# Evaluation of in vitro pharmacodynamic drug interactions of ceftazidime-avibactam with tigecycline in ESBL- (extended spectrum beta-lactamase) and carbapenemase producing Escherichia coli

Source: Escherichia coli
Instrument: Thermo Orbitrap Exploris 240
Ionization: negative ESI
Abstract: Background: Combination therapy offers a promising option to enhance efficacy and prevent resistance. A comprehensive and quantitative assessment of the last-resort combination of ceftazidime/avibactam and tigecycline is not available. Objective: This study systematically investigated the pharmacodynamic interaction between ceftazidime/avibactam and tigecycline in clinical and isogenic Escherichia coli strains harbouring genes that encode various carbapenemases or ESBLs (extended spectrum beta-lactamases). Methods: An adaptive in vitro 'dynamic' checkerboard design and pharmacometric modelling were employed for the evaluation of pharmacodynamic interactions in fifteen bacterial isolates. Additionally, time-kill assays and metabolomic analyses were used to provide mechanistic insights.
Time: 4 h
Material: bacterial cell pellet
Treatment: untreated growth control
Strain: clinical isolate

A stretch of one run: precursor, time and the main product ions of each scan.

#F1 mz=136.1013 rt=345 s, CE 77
43.004 (35)
55.832 (33)
61.598 (39)
65.167 (35)
98.682 (37)
111.403 (37)
136.101 (999)

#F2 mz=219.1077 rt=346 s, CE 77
59.014 (70)
95.879 (31)
137.105 (999)
158.941 (32)
175.835 (33)

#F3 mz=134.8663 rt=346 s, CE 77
68.909 (21)
112.115 (22)
134.866 (999)

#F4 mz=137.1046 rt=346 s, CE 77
46.002 (5)
88.080 (5)
137.105 (999)

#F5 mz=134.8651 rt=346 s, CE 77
42.779 (18)
64.463 (19)
128.214 (22)
134.866 (999)

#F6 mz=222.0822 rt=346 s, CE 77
61.988 (999)
96.976 (47)
123.903 (204)
146.839 (55)

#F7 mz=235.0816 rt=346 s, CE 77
59.014 (999)
95.067 (111)
131.973 (141)
137.105 (888)

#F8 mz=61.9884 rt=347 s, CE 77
45.994 (68)
61.988 (999)

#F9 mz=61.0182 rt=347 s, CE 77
61.018 (999)

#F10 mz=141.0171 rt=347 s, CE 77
59.014 (999)

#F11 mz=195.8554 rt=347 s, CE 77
44.984 (59)
55.905 (64)
58.963 (57)
61.989 (999)

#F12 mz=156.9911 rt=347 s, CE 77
59.014 (999)
82.939 (70)
112.923 (87)

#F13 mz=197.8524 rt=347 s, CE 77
61.988 (999)
110.918 (62)
157.121 (61)
166.034 (52)

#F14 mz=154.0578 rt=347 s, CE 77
48.000 (999)
95.442 (86)

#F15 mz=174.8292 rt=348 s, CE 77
45.970 (323)
59.014 (396)
62.926 (332)
174.829 (999)

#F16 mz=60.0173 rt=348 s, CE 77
60.017 (999)

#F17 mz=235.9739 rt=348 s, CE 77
59.014 (999)
59.472 (66)
66.347 (67)

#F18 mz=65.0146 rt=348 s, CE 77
40.640 (56)
65.015 (999)

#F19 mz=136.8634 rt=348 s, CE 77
46.002 (143)
136.863 (999)

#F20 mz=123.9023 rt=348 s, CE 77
40.822 (63)
41.857 (61)
44.924 (62)
59.696 (67)
94.030 (74)
123.902 (999)

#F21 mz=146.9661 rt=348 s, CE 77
45.994 (26)
61.988 (999)
71.051 (21)

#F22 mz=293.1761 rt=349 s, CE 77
63.957 (39)
71.014 (50)
90.966 (38)
192.117 (80)
193.159 (52)
220.147 (596)
221.155 (999)
221.182 (58)
236.105 (704)

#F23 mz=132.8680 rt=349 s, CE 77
40.864 (21)
50.789 (20)
56.235 (19)
132.868 (999)

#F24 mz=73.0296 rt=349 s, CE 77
42.760 (50)
73.030 (999)

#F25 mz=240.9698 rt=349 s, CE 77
59.014 (999)
62.722 (76)
100.257 (79)
111.819 (83)
138.711 (71)
153.341 (72)
194.196 (75)

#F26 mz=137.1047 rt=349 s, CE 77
136.863 (47)
137.068 (5)
137.077 (11)
137.105 (999)
137.126 (11)
137.148 (5)

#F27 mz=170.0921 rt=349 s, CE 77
72.009 (433)
109.076 (237)
126.090 (96)
153.065 (999)
170.092 (554)

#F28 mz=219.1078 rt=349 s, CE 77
59.014 (90)
78.021 (73)
81.597 (73)
137.105 (999)
193.431 (69)

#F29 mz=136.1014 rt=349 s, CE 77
47.215 (63)
47.919 (73)
51.494 (61)
120.990 (71)
136.101 (999)

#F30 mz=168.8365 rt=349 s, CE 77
41.415 (757)
50.820 (889)
55.132 (776)
58.183 (822)
58.584 (699)
125.617 (813)
168.837 (999)
